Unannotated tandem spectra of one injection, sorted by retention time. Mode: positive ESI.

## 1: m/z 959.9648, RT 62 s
480.3763 3
678.7034 5
737.4568 2
741.3914 3
785.5635 2
815.5663 2
827.0711 2
864.8644 3
894.4910 3
957.9932 4
959.9658 100

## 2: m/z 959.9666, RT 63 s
663.9601 4
760.6174 3
782.6543 3
877.1644 3
883.5304 3
957.0443 3
957.9662 8
959.9654 100

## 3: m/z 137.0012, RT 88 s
97.9947 32
106.8932 11
106.9508 9
106.9996 51
109.0107 51
116.0052 100
120.0442 10
120.0822 8
125.0082 32
128.0148 12
134.9412 10

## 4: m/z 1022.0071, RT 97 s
183.0950 6
320.2199 6
451.4835 5
451.9826 5
460.4850 7
481.2399 6
519.5031 7
558.4940 8
741.4339 8
789.9814 6
854.6216 6
904.9075 5
943.9887 100
944.2424 5
944.9911 31
945.0941 6
946.0031 13
1006.9600 5

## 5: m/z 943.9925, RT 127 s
157.0792 2
422.9098 2
423.8271 2
442.4871 2
464.0152 2
581.7955 2
746.7163 2
778.8828 2
789.9701 2
792.6967 2
818.3187 2
888.4168 2
903.0105 2
926.6138 2
933.0773 2
943.9898 100

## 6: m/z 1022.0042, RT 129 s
454.8094 6
457.6577 6
480.4762 5
518.3018 5
520.0023 6
528.4940 11
558.4841 5
749.8307 6
751.8049 5
772.5027 5
921.1392 6
943.8512 6
943.9932 100
944.1264 5
944.9938 20
945.9454 7
945.9976 13

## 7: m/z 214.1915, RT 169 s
111.0462 7
125.0351 6
126.1280 10
127.0461 9
128.1027 7
130.8247 6
133.0996 6
134.0911 9
135.0677 6
136.0805 6
137.0014 8
138.0845 8
139.0685 6
141.0554 16
149.0962 7
150.0577 8
150.0894 9
152.1413 6
154.1573 9
158.0761 6
167.1540 8
168.1408 6
168.9754 7
169.0737 7
169.1685 7
170.1530 6
171.1556 7
179.1608 10
179.1841 7
192.0212 8
196.1084 7
196.1830 6
197.1190 7
197.1965 7
212.1706 10
214.1895 100

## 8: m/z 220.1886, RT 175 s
103.0535 17
105.0679 100
106.0728 20
110.9791 19
114.9538 21
115.1203 19
115.9954 27
121.1028 17
123.0578 18
124.0068 25
126.0497 23
134.9548 19
136.0108 20
149.0525 25
149.1042 31
152.9656 22
167.0688 19
170.0585 17
173.0905 15
176.1518 17
177.1041 18
179.9255 20
180.0243 25
184.1143 20
187.9255 16
200.1139 20
203.1378 16
203.1803 24
204.0995 52
218.1535 22
218.1799 20
220.1881 77

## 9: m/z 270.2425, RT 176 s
100.1123 9
101.1190 6
121.0721 5
125.0907 5
131.0843 7
135.0978 4
138.0284 5
162.0647 5
166.0499 4
169.0970 4
189.0979 4
191.0697 6
194.0829 5
195.0969 14
198.0610 4
200.0940 4
213.0275 5
216.1767 5
224.0427 5
229.0122 6
230.0827 5
234.0454 5
238.0758 5
239.0810 5
241.0887 5
244.1485 5
252.1083 6
253.0573 4
253.1586 5
267.2190 5
268.0875 5
268.1858 5
270.2413 100

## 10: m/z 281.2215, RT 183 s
106.0840 7
109.0440 7
109.1042 9
124.9839 8
132.0786 7
137.1039 7
140.0325 7
141.0656 7
145.9969 7
146.0330 8
149.0573 7
151.1233 17
152.1232 7
159.0033 7
166.1286 8
168.0169 7
174.0922 8
183.1111 7
183.1596 10
184.1360 8
188.1384 9
205.1308 90
206.1336 11
211.1422 23
212.1427 8
217.1493 8
219.1777 13
228.0644 7
232.1134 7
239.0533 7
241.1226 8
250.0426 8
251.1359 8
279.1239 7
279.1853 27
281.2216 100

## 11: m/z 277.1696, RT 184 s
98.0584 6
103.0528 13
105.0690 17
120.9692 6
122.0970 6
126.1011 6
150.9807 11
162.9323 7
171.1165 6
172.0655 7
173.1297 6
174.0003 6
174.0633 6
177.0140 6
177.0855 5
179.1044 7
180.9521 6
198.1562 5
200.1035 13
204.0721 7
212.9929 6
218.0800 6
218.9420 5
229.1176 7
234.1337 7
237.1074 6
247.1368 7
254.9541 6
257.1245 6
258.1292 6
259.9776 6
260.1413 6
267.1831 6
275.1395 12
275.2074 7
277.1696 100

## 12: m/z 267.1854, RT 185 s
64.0798 6
91.0592 8
98.0919 8
105.0691 19
110.0397 7
135.1140 7
137.0807 7
138.9817 9
143.0087 6
145.0976 7
149.0549 7
151.0707 7
153.0912 6
162.0824 8
163.0781 8
167.1034 7
170.9786 6
171.1218 8
175.0336 6
177.0935 7
178.0935 6
194.0231 8
195.1476 7
208.0864 9
215.1799 6
219.1365 7
221.1238 8
221.1445 7
230.1175 7
242.1282 6
249.1811 7
251.1625 10
265.1019 12
265.1425 10
265.2186 11
267.1851 100

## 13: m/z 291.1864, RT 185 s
103.0549 5
105.0702 7
125.1019 4
132.0889 3
133.0789 4
148.0829 4
151.0810 4
155.1073 5
159.1539 4
164.0649 4
166.0850 5
167.1053 7
169.0271 4
171.1114 5
173.1298 4
184.1252 5
187.1228 6
203.0300 5
218.1153 4
223.1201 4
229.1579 4
231.1357 4
233.1207 4
233.1542 4
236.1420 4
245.1945 5
250.1528 4
264.1856 4
269.0963 3
272.1248 6
276.1583 4
289.0897 4
289.1371 8
289.1890 10
289.2269 15
291.1845 100

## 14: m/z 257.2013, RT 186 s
96.0633 5
96.0837 5
105.0691 19
106.0727 8
117.0740 5
118.0624 5
123.1174 6
132.0820 5
134.9845 6
149.1303 7
150.0626 5
151.8354 5
153.1361 5
157.1017 5
162.9723 7
164.1082 5
172.8183 5
178.9418 5
179.1050 7
181.0325 5
181.0673 5
181.0861 4
183.1354 5
187.1193 8
193.1204 6
198.9332 5
205.0885 7
216.1152 6
218.9421 6
222.0215 6
240.1995 9
241.0732 5
243.1171 7
254.0778 5
255.1958 5
257.2004 100

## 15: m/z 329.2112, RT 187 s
91.0592 7
95.0506 9
105.0704 25
109.0606 7
121.1049 8
136.0944 9
144.1080 7
155.0825 8
163.1103 7
165.0427 7
191.1562 8
195.9742 8
200.1393 8
204.0921 10
205.1312 7
210.0462 8
233.0934 9
234.1917 10
247.0336 8
249.1968 7
250.1812 8
253.1491 7
257.1265 8
260.1619 7
261.0924 8
265.0501 9
265.1473 7
270.1584 20
281.1485 9
284.0963 8
304.3031 10
312.1795 8
321.1074 7
327.1537 18
327.2504 10
329.2129 100

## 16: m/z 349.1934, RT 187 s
101.0530 7
105.0713 18
129.0703 8
134.0634 7
135.0978 7
148.1088 7
160.1322 8
163.0772 7
170.1235 8
173.1010 7
185.1076 12
186.1319 9
196.0550 10
197.0987 8
198.1395 8
214.1460 8
217.1200 7
229.1478 7
233.0478 7
242.2118 7
245.1270 11
246.1274 7
249.0429 7
257.1038 8
257.1326 8
261.1342 9
267.0726 9
285.1204 7
289.1743 7
302.1176 7
330.0927 9
330.1325 7
335.0544 8
347.1800 57
347.2096 11
349.1904 100

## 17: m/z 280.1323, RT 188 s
91.0535 8
105.0697 15
106.0737 9
147.1173 8
147.9610 7
149.0233 7
152.0709 9
164.9733 8
173.0957 10
177.0485 9
177.0988 8
182.1169 9
191.0736 7
204.1688 8
205.0086 9
209.0801 9
219.1184 9
224.1350 7
232.1341 8
234.1270 20
235.1337 7
236.1029 8
236.9378 8
247.0930 9
249.1088 15
252.1392 41
253.1415 8
261.1188 8
261.1502 8
262.1212 13
262.1547 8
263.1276 10
265.0598 10
271.0850 9
278.1151 21
280.1323 100

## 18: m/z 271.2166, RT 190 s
93.0682 5
103.0253 5
105.0697 17
106.0717 6
111.0483 6
111.0945 6
137.0946 5
167.1074 7
169.1005 8
180.1178 6
180.1418 6
193.0872 5
193.1163 5
195.0984 7
195.1476 6
196.0856 6
200.1139 6
201.1383 11
203.0499 6
208.0864 7
215.0817 6
216.0801 6
217.1141 8
223.1713 5
231.0528 7
235.1368 6
237.1002 6
244.1282 6
253.0731 6
253.1362 10
255.0780 5
255.1671 5
264.1491 6
269.2007 5
269.2367 6
271.2152 100

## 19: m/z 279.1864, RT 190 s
105.0676 21
129.0731 11
133.0904 7
150.0382 7
151.0198 9
157.0667 6
158.0977 9
176.1228 7
188.1057 8
193.0931 7
195.0753 7
196.0694 6
197.0931 9
197.9826 6
199.1044 11
201.0751 8
207.1487 7
219.0245 8
230.2216 10
235.1289 6
237.0757 7
238.0727 8
240.7519 6
246.9898 8
248.1297 7
251.9187 7
256.1919 10
260.1167 8
263.1998 7
265.1246 8
265.2607 6
276.1848 8
277.1598 8
279.1868 100

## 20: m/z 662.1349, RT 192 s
177.1094 6
289.0979 7
308.0539 7
344.0308 6
348.0219 11
361.0649 15
363.0526 11
365.0616 8
386.0436 7
405.0684 6
405.1605 6
413.0143 6
415.0484 8
431.0666 9
433.0641 8
500.0907 9
501.0717 14
502.0630 6
503.0712 6
525.1937 8
546.0918 13
547.0984 8
548.0930 10
552.0753 6
568.3174 7
615.1096 26
616.1200 10
617.1086 10
643.1155 28
644.1144 10
645.1135 14
646.1103 12
647.2631 6
649.0913 7
660.1390 84
662.1341 100

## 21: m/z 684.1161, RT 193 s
209.0782 8
229.0665 11
239.1211 11
243.1109 9
269.1355 8
274.1544 9
349.1566 9
350.1987 8
363.1929 8
395.2426 9
406.2148 8
419.2831 9
431.3008 11
442.3783 9
466.1313 8
469.0881 8
551.1591 8
552.1005 8
555.9260 9
564.6935 9
566.1227 10
568.1006 12
584.1648 8
601.1178 9
614.1240 12
640.1147 12
646.1381 21
647.1484 10
647.2041 11
648.1338 9
656.1208 9
659.4388 10
674.2664 9
681.6355 10
682.1194 55
684.1198 100

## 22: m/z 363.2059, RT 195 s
105.0682 19
113.0964 8
121.0591 7
134.9846 7
147.0281 7
159.0586 7
162.0648 8
165.0530 6
177.0857 6
182.1054 6
183.9822 6
185.1077 9
186.1184 8
199.1467 8
203.0585 6
207.0629 7
214.0779 7
222.1254 7
249.1471 6
253.1651 7
253.7481 7
259.0736 6
261.1472 8
281.1086 7
286.0724 10
297.1176 8
307.1534 8
312.1371 8
317.1398 6
319.1527 6
323.1544 7
335.1732 18
336.1776 12
361.1952 12
361.2933 7
363.2061 100

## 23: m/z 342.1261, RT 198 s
95.0875 5
134.0496 4
136.0888 5
139.0381 7
153.0642 5
159.0786 5
165.0606 5
177.0852 5
188.1030 5
205.0856 5
207.7966 5
231.1467 5
238.1035 5
239.2381 5
240.2329 10
244.7273 5
245.0886 5
258.2252 5
262.1568 5
263.1291 8
263.1810 4
265.1379 5
266.1140 5
268.1015 5
271.1768 5
278.1261 15
295.1241 5
309.2897 10
323.2422 6
340.0506 7
340.1875 35
342.1267 100

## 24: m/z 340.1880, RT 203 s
77.9156 3
102.9990 2
107.0497 2
116.0340 3
131.0844 2
135.1187 3
157.0144 3
158.1237 3
162.1002 3
163.0468 2
176.1123 2
179.0643 3
182.1026 2
191.1397 2
202.0444 2
206.0959 2
219.1365 2
240.2293 19
245.0170 2
259.2017 2
261.1069 3
263.1251 2
263.9819 2
280.9050 3
282.2476 2
291.1883 3
305.1752 2
316.2257 2
322.2497 2
323.1650 2
332.1898 2
335.9148 3
338.1724 9
338.2226 3
338.2678 3
340.1868 100

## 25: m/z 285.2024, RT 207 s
96.9990 9
98.9750 9
115.0755 8
121.1014 14
125.0908 8
139.0356 8
145.0773 8
162.9680 9
164.0496 11
168.0918 9
171.0125 9
175.1111 14
179.1122 8
189.1198 8
191.0434 11
191.1760 8
203.1022 11
205.1239 12
207.1367 11
214.0720 8
215.1304 8
221.1120 14
227.0767 8
239.1088 8
240.0885 8
240.9899 12
241.0609 9
241.1598 8
244.9374 17
247.0212 11
249.0367 10
260.0740 9
260.1671 8
265.0955 8
283.1521 31
285.2030 100

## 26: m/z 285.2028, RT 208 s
106.0737 6
129.0709 6
134.0726 7
141.0755 6
143.0825 10
154.9512 6
157.1053 8
158.1161 6
176.0753 7
182.0300 8
191.1039 6
191.1809 7
201.0554 8
203.1023 19
205.0372 7
207.0656 7
209.1846 12
213.9613 8
215.1508 8
217.1786 7
224.2017 8
227.1996 6
229.1407 7
243.0643 7
244.0863 8
246.1258 7
247.0816 12
250.0395 7
257.0910 6
257.1581 6
259.1856 7
265.1797 6
276.1087 6
279.9251 6
283.1524 41
285.2027 100

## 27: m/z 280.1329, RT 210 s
112.1205 2
131.0843 2
133.1008 2
135.0695 2
166.9994 2
175.0731 2
179.1814 2
181.0646 2
182.0918 3
190.9360 2
192.0570 2
203.1051 13
203.1765 2
204.1021 3
207.1033 2
208.1323 2
209.1040 2
209.1799 2
210.0911 7
212.0702 2
215.0661 2
217.0994 2
219.0968 2
223.0967 2
234.1291 3
237.1151 4
238.0880 2
239.0379 2
249.9451 2
251.1363 2
252.1354 7
261.0640 2
261.1837 2
278.1421 2
278.3090 2
280.1333 100

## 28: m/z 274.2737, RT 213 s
105.0697 1
107.0477 1
121.1073 1
123.1175 1
143.0902 1
145.1021 2
157.1018 1
157.2041 1
161.0962 1
161.1361 1
162.0944 1
163.1154 1
169.0557 1
174.1360 1
179.1043 2
187.1026 1
189.1336 1
203.1043 2
213.1657 3
214.1682 2
215.0750 2
215.1130 1
215.1467 1
218.1331 1
221.8941 1
230.1040 1
231.1737 8
234.1400 1
234.9546 1
250.0806 1
264.0597 1
272.1302 1
272.1776 1
272.2005 1
274.2741 100

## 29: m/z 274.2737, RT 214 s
105.0813 2
119.0854 1
121.1073 2
132.0981 2
132.9000 2
133.1010 2
135.1164 2
137.0668 2
145.0606 2
147.0747 2
157.1084 2
161.1388 2
167.0535 2
171.1160 2
183.1113 2
185.1232 2
191.1012 2
194.9911 3
199.0961 2
203.1061 5
203.9728 2
213.1615 4
215.0312 2
219.1349 2
222.0869 2
228.0824 2
231.1713 2
232.1779 2
237.1617 2
246.0962 2
248.8954 2
251.1456 2
253.0701 2
266.9882 2
272.2925 2
274.2741 100

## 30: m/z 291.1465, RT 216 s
67.9048 10
95.0506 12
121.1004 18
129.0691 13
135.0805 11
135.1156 20
143.0886 11
149.0948 25
154.1100 13
157.0949 11
158.9682 13
161.0943 24
161.1260 16
169.0970 9
175.1153 15
189.1293 12
206.1130 11
215.1060 13
217.1644 11
219.1689 13
220.0833 9
223.1112 10
232.0321 10
250.1088 10
255.1698 11
255.9276 12
258.0653 10
262.0903 10
269.1812 10
271.1697 13
271.2588 11
273.1848 30
274.1877 16
275.1922 18
289.1824 19
291.1468 100

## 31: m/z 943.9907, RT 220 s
113.0583 7
225.1464 8
297.2514 6
309.1239 7
358.1207 8
373.2180 8
385.1469 7
418.0575 7
423.2827 6
449.2704 7
486.0243 7
524.2776 9
609.3047 5
649.1147 5
652.7861 7
668.7379 5
696.1371 5
715.2073 6
720.8605 5
724.4131 8
764.4918 6
765.9618 6
774.0750 7
783.1663 6
794.9179 6
813.7878 6
837.9242 6
848.1875 7
852.9996 6
860.1937 5
863.0271 5
875.6968 6
877.1463 6
887.9725 5
928.3661 6
943.9899 100

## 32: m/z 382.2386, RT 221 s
109.0711 3
115.9805 5
131.0662 4
133.1066 4
141.0023 3
155.0306 3
159.1138 4
200.0267 4
203.9273 3
204.1036 3
207.1001 4
224.1292 4
225.0718 4
228.1458 3
249.0838 4
260.1980 5
261.2019 5
261.2364 4
278.1598 5
288.2343 4
302.1614 4
306.1427 4
315.6598 4
318.2419 12
319.2336 4
320.1310 4
328.1071 5
339.1187 3
346.8141 4
354.1581 3
363.2386 4
370.1062 4
374.6998 4
379.2448 3
380.2533 6
382.2384 100

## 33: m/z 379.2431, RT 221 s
112.0785 28
119.0810 29
122.0575 38
133.1020 30
139.1038 36
148.0729 27
149.0963 30
159.1138 28
163.0900 35
170.9891 24
179.0670 25
197.0373 36
207.0342 34
237.1433 31
243.2135 36
245.1146 32
247.1182 27
251.1235 28
260.1995 47
267.1411 32
274.2270 35
288.2379 40
293.1036 26
299.6962 28
301.1414 26
317.8631 35
318.2356 50
319.1809 32
321.1254 26
335.2477 28
345.2110 25
345.2591 40
353.1475 28
376.6673 26
377.2443 28
379.2470 100

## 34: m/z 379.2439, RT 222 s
147.0763 22
148.0741 19
149.0939 30
169.0686 16
177.1095 21
179.0723 14
188.1494 16
189.0186 17
204.1341 18
209.1358 17
211.0629 16
215.0428 23
228.0195 15
233.2029 19
246.1180 20
252.0010 17
260.1254 17
261.1890 18
267.1052 16
277.9341 18
288.2319 23
294.1779 18
302.1918 31
306.1217 17
310.2025 17
318.2371 100
327.2603 15
330.9178 15
331.0916 16
332.1790 19
333.6643 15
338.1437 15
343.1469 17
377.1795 23
377.2183 19
379.2452 50

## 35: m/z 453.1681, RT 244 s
125.0218 4
153.0002 3
157.0979 3
161.0958 4
221.9415 5
222.1165 4
246.2211 5
252.0137 4
257.1327 5
271.1671 4
273.1470 4
279.1266 4
291.1849 4
314.1305 4
314.6704 5
315.1967 4
321.2751 4
326.6989 4
336.1812 4
344.3831 5
355.0613 4
355.9056 4
361.1855 5
361.9235 5
370.2211 4
378.1945 4
383.8511 4
392.1230 4
397.1641 4
409.2815 6
416.1414 4
416.7116 4
438.1356 5
450.2539 7
451.3394 5
453.1657 100

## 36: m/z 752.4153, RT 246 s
137.0504 7
215.0983 6
228.0345 6
274.2087 15
293.1717 6
299.0797 7
309.2883 7
319.1133 8
338.2095 100
339.2134 11
340.2068 6
343.1506 10
352.2055 8
353.0988 7
365.6931 7
371.1982 7
422.2145 6
424.2495 8
437.1907 96
438.1959 31
445.2716 8
456.1561 8
458.2158 7
460.2503 8
511.9462 7
545.9384 6
577.2872 7
605.4150 6
606.4046 7
628.2163 7
629.2194 6
634.8886 7
670.4116 7
672.9855 8
732.4006 7
749.3737 9

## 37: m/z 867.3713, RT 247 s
207.9947 7
223.0905 7
247.0932 5
327.8727 7
333.1664 6
338.8724 8
349.1642 8
381.1302 8
434.1163 6
453.1668 100
453.2848 5
454.1722 33
454.7544 6
455.1758 24
466.1917 7
468.2093 6
494.2640 6
504.4399 6
520.0569 8
533.3029 6
535.1384 6
591.0303 6
591.3013 6
595.2620 6
597.7265 7
621.2369 8
639.3699 6
659.9758 5
691.6178 7
703.1387 6
730.1778 6
751.0959 6
776.5687 8
810.8494 6
815.5772 6
819.1108 7

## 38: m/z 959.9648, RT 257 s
207.1315 7
241.0887 7
304.9769 7
367.0605 7
411.6603 9
422.1425 8
480.9605 7
523.1977 7
562.7653 8
588.0724 7
629.0693 7
660.5533 7
705.6422 10
728.9033 10
729.7095 8
750.6482 7
755.7062 8
757.3266 10
769.2919 9
801.4963 8
816.5717 8
818.8597 8
818.9451 8
821.5672 7
848.8130 8
855.4305 7
864.0558 8
872.5422 7
876.5033 7
877.8119 8
907.2858 8
918.6940 9
936.8931 8
940.4054 9
957.4865 12
959.9648 100

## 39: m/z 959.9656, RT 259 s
147.1148 8
195.9992 8
223.1468 9
253.1743 11
257.1675 10
286.1529 8
291.1405 8
301.1413 9
373.0369 7
450.0296 10
458.9229 8
527.2708 9
537.9223 8
601.3174 8
625.3157 8
680.3055 10
699.3380 9
735.1387 7
746.6398 7
762.4067 7
771.3797 7
777.2003 8
779.8048 7
787.6559 9
790.7643 9
824.9933 7
834.8323 8
853.1788 8
868.6835 11
874.2653 8
880.6679 8
885.2869 8
924.1552 9
957.6216 8
957.9872 10
959.9640 100

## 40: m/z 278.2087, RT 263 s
107.0744 10
107.1280 7
133.0997 7
135.0550 7
144.0890 7
145.0975 10
147.0812 10
149.0380 8
152.9559 11
164.9661 10
167.0047 8
167.0664 7
181.1639 7
187.1190 7
191.0583 8
194.0039 8
197.0374 9
197.1547 8
198.8912 7
203.0971 10
216.9384 7
218.9305 8
229.1661 12
230.9320 8
234.9478 7
237.0809 8
246.1712 8
247.1902 8
248.9394 8
252.7283 8
253.9765 8
258.1231 7
260.9929 7
261.1859 9
276.2033 12
278.2087 100

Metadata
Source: Cyanobacteria
MS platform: maXis
Preparation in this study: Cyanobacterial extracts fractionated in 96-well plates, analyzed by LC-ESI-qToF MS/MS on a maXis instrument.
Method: LC-ESI-qToF MS/MS, maXis
Data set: Cyanobacteria
